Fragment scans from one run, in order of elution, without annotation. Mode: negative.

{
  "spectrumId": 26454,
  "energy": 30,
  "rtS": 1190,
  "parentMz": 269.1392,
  "ms2": {"59.0141": 999}
}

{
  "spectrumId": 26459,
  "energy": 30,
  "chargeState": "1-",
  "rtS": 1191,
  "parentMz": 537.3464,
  "ms2": {"59.0140": 999,"477.3279": 908,"375.7522": 329,"269.1390": 294}
}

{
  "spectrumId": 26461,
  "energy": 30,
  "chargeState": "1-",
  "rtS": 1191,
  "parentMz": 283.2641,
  "ms2": {"283.2641": 999,"283.1982": 8,"283.3463": 7,"283.3300": 5}
}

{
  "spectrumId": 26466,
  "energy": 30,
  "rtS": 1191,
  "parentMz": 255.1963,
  "ms2": {"255.1991": 999,"173.0454": 105}
}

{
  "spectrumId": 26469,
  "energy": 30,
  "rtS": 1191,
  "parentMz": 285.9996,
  "ms2": {"59.0138": 999,"61.0219": 121}
}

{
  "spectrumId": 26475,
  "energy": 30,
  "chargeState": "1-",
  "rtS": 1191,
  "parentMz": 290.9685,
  "ms2": {"61.9882": 999,"59.0139": 115,"265.8987": 47}
}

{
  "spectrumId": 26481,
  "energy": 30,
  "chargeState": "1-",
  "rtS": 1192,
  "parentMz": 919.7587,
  "ms2": {"196.4738": 999,"98.4930": 950}
}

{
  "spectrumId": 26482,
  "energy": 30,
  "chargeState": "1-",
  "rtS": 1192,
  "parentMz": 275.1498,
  "ms2": {"59.0139": 999,"143.0710": 585,"242.8695": 524,"240.0193": 441}
}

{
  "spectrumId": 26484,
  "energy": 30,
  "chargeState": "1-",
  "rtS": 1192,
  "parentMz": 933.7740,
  "ms2": {"737.3987": 999,"217.9163": 971,"323.8945": 779,"106.9810": 760}
}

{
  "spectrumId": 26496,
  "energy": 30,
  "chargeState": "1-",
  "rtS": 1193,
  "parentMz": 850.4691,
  "ms2": {"312.4224": 999,"384.0651": 963,"325.4407": 905,"145.8571": 880,"162.5267": 835,"298.1311": 809}
}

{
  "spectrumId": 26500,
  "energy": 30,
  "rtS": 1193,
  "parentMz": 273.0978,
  "ms2": {"59.0139": 999,"213.0773": 928,"87.0089": 785,"273.1000": 754,"64.9001": 351}
}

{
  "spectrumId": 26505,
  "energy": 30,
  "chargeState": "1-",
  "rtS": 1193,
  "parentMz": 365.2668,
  "ms2": {"283.2641": 999,"365.2684": 187,"59.0140": 79,"77.0311": 75}
}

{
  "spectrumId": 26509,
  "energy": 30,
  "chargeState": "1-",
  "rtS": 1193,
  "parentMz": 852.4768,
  "ms2": {"267.2351": 999,"748.4908": 749,"164.9700": 705,"95.1239": 637}
}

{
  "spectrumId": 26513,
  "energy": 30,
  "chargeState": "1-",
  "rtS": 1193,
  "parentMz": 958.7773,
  "ms2": {"326.9223": 999,"743.2990": 906}
}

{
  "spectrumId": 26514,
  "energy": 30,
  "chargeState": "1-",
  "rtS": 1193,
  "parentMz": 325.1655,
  "ms2": {"325.1703": 999,"208.1421": 544,"51.9400": 461,"97.9762": 454}
}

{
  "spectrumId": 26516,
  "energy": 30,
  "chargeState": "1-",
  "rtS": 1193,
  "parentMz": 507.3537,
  "ms2": {"59.0138": 999,"61.9881": 290,"312.6117": 269,"93.6091": 262,"128.2667": 248,"124.6500": 244,"57.7798": 238}
}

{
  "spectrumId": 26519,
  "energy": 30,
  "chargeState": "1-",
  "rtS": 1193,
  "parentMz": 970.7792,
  "ms2": {"125.2540": 999,"167.1248": 917,"441.0697": 915,"116.9900": 904}
}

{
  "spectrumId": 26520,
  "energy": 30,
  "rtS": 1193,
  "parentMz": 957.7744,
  "ms2": {"369.9551": 999,"136.5507": 977,"119.5684": 967,"214.2857": 932}
}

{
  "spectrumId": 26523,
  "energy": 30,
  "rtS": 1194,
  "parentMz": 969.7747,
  "ms2": {"606.5905": 999,"756.2041": 868,"717.5920": 846,"216.0501": 800,"723.7892": 781,"191.2080": 772}
}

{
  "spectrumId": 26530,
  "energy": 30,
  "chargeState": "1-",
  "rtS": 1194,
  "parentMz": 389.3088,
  "ms2": {"59.0138": 999}
}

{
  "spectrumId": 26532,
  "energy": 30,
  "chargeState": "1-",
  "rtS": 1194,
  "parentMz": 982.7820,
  "ms2": {"267.2327": 999,"281.2484": 633,"982.7928": 552,"269.2483": 311,"253.2175": 143,"255.2340": 140,"268.2380": 71,"295.2625": 68,"283.2649": 56,"241.2197": 47,"406.2728": 42,"656.8981": 41,"282.2522": 37,"689.3063": 37}
}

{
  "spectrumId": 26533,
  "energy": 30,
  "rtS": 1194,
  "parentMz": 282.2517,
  "ms2": {"282.2520": 999,"201.0258": 91,"59.0140": 62,"133.1176": 57}
}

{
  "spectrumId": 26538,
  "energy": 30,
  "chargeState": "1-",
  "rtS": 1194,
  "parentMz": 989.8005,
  "ms2": {"277.2186": 999,"132.9936": 390,"372.3137": 379,"190.2012": 372}
}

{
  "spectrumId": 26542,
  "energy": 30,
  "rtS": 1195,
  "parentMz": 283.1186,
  "ms2": {"283.2640": 999,"282.2523": 9,"283.1984": 8}
}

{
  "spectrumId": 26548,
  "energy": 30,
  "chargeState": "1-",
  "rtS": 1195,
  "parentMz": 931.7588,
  "ms2": {"732.7650": 999,"108.2762": 997,"123.6059": 770}
}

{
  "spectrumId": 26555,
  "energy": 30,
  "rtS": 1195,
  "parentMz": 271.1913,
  "ms2": {"271.1933": 999,"183.1015": 763,"59.0138": 622,"258.9276": 461,"67.8951": 454,"143.9531": 442}
}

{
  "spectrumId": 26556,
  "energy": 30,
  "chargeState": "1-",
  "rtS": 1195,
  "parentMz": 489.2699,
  "ms2": {"59.0138": 999,"228.9160": 538,"101.0160": 528,"146.1920": 498,"383.0190": 487}
}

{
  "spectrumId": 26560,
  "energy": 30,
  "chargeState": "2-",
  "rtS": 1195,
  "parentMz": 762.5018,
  "ms2": {"305.2485": 999,"281.2499": 329,"303.2313": 325,"279.2340": 236,"152.9958": 201,"306.2541": 164,"152.4429": 128,"529.4279": 108}
}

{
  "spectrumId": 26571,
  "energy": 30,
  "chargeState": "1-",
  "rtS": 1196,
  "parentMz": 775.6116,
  "ms2": {"305.2476": 999,"715.5934": 856,"716.5947": 262,"152.9961": 174,"303.2356": 95,"281.8021": 83,"306.2538": 83,"584.4756": 73,"186.8195": 64}
}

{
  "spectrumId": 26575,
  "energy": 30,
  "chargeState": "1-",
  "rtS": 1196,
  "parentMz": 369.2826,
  "ms2": {"369.2831": 999,"59.0140": 295,"99.0088": 149,"53.1873": 114,"87.7140": 95}
}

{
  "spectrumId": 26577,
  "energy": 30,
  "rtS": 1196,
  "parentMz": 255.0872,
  "ms2": {"255.2326": 999,"255.1989": 55,"255.1614": 10}
}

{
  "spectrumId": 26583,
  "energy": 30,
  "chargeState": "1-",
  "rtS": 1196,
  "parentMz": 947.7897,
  "ms2": {"654.8293": 999,"168.2246": 942,"123.1286": 912,"163.0090": 873}
}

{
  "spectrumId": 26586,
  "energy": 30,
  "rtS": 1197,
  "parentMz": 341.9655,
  "ms2": {"112.9854": 999,"68.9956": 184,"150.0984": 97}
}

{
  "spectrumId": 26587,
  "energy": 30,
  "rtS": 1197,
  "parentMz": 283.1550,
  "ms2": {"283.2641": 999,"283.1984": 8}
}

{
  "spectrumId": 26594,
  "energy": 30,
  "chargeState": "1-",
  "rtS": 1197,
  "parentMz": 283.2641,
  "ms2": {"283.2642": 999,"283.1974": 11,"283.3463": 7}
}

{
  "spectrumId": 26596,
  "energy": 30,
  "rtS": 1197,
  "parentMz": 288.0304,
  "ms2": {"59.0138": 999,"227.9732": 165,"203.9727": 107,"185.9620": 60,"228.9808": 45}
}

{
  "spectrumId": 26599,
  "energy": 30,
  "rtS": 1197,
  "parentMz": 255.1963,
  "ms2": {"255.1989": 999,"87.0084": 97}
}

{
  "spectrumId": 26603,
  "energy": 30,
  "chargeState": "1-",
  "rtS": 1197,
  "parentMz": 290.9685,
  "ms2": {"61.9882": 999,"59.0138": 103,"137.6706": 45,"150.3167": 42,"71.8570": 41,"170.3933": 38,"80.4370": 38,"71.8515": 38,"59.8533": 38,"57.7746": 35,"73.4102": 34}
}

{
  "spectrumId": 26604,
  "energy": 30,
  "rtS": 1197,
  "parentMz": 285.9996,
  "ms2": {"59.0138": 999,"120.0391": 121}
}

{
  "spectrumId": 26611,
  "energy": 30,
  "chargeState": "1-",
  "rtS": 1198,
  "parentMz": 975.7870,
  "ms2": {"298.8251": 999,"209.1565": 961,"335.7086": 901,"152.0574": 819}
}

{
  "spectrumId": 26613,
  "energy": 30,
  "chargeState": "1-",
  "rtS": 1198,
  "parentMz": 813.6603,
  "ms2": {"201.5659": 999,"139.4543": 839,"263.0117": 770,"698.4373": 760,"532.6639": 758,"90.2236": 750,"132.3208": 735,"115.5237": 680}
}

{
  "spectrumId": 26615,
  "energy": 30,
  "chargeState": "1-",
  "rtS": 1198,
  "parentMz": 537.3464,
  "ms2": {"59.0139": 999,"477.3259": 495,"83.2089": 251,"186.3248": 236,"252.7425": 230,"67.4780": 224,"142.5930": 215,"152.4437": 210}
}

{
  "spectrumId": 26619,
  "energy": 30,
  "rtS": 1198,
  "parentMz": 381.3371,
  "ms2": {"381.3321": 999,"217.0032": 320,"275.1268": 207,"54.0528": 207,"121.0298": 203,"262.8078": 191}
}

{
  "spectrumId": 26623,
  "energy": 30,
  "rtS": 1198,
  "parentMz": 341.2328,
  "ms2": {"112.9852": 999,"59.0138": 398,"341.2336": 367,"226.1220": 198,"68.9956": 193,"145.9181": 183,"168.8730": 180}
}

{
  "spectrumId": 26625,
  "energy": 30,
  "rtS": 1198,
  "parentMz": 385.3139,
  "ms2": {"369.2831": 999,"91.0222": 450,"59.0140": 328,"174.8798": 307,"215.8101": 276}
}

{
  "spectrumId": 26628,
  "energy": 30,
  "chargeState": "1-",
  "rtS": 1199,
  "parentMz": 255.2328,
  "ms2": {"255.2327": 999,"255.1989": 56,"255.1614": 8,"255.3034": 7,"255.2866": 6,"255.1224": 5}
}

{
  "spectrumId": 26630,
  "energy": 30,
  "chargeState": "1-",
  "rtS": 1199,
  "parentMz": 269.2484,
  "ms2": {"269.2493": 999,"269.2127": 606,"269.1780": 121,"269.1407": 88}
}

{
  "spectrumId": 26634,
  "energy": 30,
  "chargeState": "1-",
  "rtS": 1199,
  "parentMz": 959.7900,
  "ms2": {"268.0499": 999,"564.3153": 924,"401.6698": 917,"511.5835": 821}
}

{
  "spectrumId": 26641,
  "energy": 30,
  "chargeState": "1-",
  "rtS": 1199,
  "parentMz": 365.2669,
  "ms2": {"283.2634": 999,"365.2692": 205,"59.0139": 99,"97.1245": 85,"115.0020": 81}
}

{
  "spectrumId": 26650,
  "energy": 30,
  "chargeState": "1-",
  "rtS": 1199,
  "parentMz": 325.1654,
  "ms2": {"318.3184": 999,"281.2480": 951,"174.8888": 860}
}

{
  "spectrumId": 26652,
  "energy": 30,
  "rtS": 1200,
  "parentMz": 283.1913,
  "ms2": {"283.2641": 999,"283.1974": 11,"283.3463": 7}
}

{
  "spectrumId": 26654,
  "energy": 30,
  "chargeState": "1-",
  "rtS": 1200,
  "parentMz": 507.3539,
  "ms2": {"59.0139": 999,"391.2296": 263,"95.9586": 252,"241.7874": 221}
}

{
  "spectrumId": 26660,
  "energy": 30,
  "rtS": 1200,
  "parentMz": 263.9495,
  "ms2": {"118.9188": 999,"65.9436": 921,"218.9189": 872}
}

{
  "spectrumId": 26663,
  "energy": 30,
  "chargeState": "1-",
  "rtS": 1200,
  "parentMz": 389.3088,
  "ms2": {"59.0138": 999}
}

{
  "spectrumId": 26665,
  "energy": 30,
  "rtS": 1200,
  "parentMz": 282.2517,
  "ms2": {"282.2517": 999,"159.0165": 65}
}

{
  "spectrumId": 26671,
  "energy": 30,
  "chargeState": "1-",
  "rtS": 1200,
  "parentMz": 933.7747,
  "ms2": {"469.9549": 999,"741.7079": 966,"635.4207": 964,"246.6519": 944,"122.2278": 831}
}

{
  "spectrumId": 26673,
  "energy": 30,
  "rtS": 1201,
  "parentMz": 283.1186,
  "ms2": {"283.2641": 999,"282.2537": 10,"283.1978": 9,"283.3463": 7}
}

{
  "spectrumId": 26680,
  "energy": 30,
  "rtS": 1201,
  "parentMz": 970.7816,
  "ms2": {"269.2495": 999,"241.2178": 741,"970.7947": 663,"255.2334": 444,"509.7087": 296}
}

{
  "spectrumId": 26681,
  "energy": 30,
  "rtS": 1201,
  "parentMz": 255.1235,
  "ms2": {"173.0453": 999,"255.1240": 884}
}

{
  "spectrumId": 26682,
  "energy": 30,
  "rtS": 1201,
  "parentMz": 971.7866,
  "ms2": {"269.2494": 999,"274.7337": 502,"408.1150": 466,"255.2325": 466,"116.8543": 424}
}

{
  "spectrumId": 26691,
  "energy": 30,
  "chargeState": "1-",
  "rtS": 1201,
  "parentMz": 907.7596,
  "ms2": {"268.2386": 999,"104.9090": 798,"233.0995": 755,"826.6023": 653}
}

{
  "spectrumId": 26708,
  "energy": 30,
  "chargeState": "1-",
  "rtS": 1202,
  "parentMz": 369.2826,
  "ms2": {"369.2842": 999,"59.0139": 313,"99.0088": 140,"160.8906": 105,"286.3210": 105,"92.9764": 101,"120.8378": 100}
}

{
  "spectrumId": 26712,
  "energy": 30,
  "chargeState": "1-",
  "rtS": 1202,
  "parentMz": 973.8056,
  "ms2": {"671.3345": 999,"661.7084": 956,"632.7334": 857}
}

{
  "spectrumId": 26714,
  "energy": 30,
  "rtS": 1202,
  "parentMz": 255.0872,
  "ms2": {"173.0449": 999}
}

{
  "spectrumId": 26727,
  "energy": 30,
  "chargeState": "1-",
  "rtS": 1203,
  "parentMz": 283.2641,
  "ms2": {"283.2642": 999,"283.1977": 9,"283.3465": 7,"283.3287": 5}
}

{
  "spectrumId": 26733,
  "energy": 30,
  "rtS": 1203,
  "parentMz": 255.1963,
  "ms2": {"255.2326": 999,"255.1984": 60,"255.1621": 7,"255.1227": 5}
}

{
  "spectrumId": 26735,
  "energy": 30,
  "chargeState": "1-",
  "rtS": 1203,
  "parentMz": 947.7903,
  "ms2": {"597.5612": 999,"177.5296": 985,"600.8651": 953,"229.2968": 922,"345.6856": 771}
}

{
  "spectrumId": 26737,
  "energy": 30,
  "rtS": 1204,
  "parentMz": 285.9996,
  "ms2": {"59.0138": 999,"225.9800": 228}
}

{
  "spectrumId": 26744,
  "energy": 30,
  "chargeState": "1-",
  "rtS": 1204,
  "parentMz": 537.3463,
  "ms2": {"59.0139": 999,"477.3240": 510,"61.9881": 312}
}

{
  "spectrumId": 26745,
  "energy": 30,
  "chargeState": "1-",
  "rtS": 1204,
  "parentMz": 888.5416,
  "ms2": {"662.7906": 999,"518.8372": 970,"588.7906": 946,"222.2192": 842}
}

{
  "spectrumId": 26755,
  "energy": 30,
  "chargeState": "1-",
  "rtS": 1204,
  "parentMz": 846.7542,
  "ms2": {"281.2487": 999,"129.7446": 493,"206.6723": 479,"146.9452": 458,"123.7146": 442,"167.0833": 419}
}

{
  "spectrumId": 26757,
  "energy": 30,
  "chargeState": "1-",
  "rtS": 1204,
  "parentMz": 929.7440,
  "ms2": {"503.2172": 999,"232.0406": 884,"387.1609": 850,"124.8374": 769}
}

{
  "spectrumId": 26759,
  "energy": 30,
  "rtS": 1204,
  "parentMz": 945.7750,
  "ms2": {"125.0404": 999,"380.8953": 744}
}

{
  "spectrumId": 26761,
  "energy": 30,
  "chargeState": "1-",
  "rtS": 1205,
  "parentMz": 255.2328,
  "ms2": {"255.2327": 999,"173.0463": 6}
}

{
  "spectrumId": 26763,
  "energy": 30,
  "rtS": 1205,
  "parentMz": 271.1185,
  "ms2": {"271.1187": 999,"227.1358": 370}
}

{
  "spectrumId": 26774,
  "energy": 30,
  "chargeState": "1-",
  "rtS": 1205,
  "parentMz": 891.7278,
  "ms2": {"657.6760": 999,"859.7554": 979,"513.1305": 962,"113.8985": 949}
}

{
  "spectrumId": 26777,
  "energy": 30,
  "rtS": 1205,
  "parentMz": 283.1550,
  "ms2": {"283.2641": 999,"283.1974": 9,"283.3466": 7}
}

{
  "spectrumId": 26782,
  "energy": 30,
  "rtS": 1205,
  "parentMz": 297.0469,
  "ms2": {"121.0296": 999,"279.2005": 814,"215.0953": 752,"55.9985": 707,"59.0136": 645}
}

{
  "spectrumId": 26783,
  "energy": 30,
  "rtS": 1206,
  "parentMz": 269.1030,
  "ms2": {"260.1292": 999}
}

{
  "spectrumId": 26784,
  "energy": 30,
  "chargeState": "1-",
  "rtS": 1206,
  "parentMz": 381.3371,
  "ms2": {"381.3395": 999,"58.8889": 332,"59.0137": 313,"217.0024": 250}
}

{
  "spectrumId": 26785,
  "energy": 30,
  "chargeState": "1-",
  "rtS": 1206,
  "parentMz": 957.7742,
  "ms2": {"426.9148": 999,"543.9222": 982,"121.9497": 847}
}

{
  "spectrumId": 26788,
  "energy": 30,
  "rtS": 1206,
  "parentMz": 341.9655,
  "ms2": {"112.9854": 999,"68.9957": 149,"80.0422": 141,"61.9884": 128}
}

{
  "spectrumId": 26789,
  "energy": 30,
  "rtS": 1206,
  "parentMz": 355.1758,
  "ms2": {"53.1194": 999}
}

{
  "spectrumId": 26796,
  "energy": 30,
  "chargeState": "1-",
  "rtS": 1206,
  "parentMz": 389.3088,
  "ms2": {"59.0138": 999}
}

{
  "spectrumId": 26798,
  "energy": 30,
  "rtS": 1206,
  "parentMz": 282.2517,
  "ms2": {"282.2520": 999,"149.9999": 67,"130.0284": 62,"99.0456": 60,"106.0610": 51}
}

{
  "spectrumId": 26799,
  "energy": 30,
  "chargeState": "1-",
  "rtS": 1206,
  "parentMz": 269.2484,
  "ms2": {"269.2493": 999,"59.0138": 77}
}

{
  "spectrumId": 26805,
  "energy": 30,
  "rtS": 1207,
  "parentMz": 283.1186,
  "ms2": {"283.2642": 999,"282.2534": 11,"283.1986": 9}
}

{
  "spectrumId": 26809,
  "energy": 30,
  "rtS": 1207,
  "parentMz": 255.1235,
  "ms2": {"255.2326": 999,"255.1994": 54,"255.3014": 7}
}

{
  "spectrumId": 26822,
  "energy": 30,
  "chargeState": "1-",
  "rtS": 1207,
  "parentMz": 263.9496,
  "ms2": {"77.2852": 999,"93.4875": 910,"228.2815": 843,"58.0433": 820,"107.6616": 803,"62.3119": 765,"69.6945": 752,"63.5676": 739}
}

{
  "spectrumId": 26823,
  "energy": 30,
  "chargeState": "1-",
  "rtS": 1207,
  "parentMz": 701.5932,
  "ms2": {"641.5715": 999,"315.7665": 173,"642.5706": 173,"235.9962": 168}
}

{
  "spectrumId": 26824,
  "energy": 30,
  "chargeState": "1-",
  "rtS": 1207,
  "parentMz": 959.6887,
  "ms2": {"383.6384": 999,"866.4723": 953,"597.7110": 915}
}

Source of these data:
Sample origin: Caenorhabditis elegans
Instrument: Thermo Orbitrap ID-X Tribrid
Genotype: wild type
Method: negative mode lipidomics, C18
Medium: NGM plates with OP50, 51 mM NaCl
Material: whole worms (day 1 adults)
Time: day 1 adult
This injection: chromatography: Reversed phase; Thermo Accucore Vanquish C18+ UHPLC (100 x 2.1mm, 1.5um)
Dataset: Soma to neuron communication links stress adaptation to stress avoidance behavior
Accession: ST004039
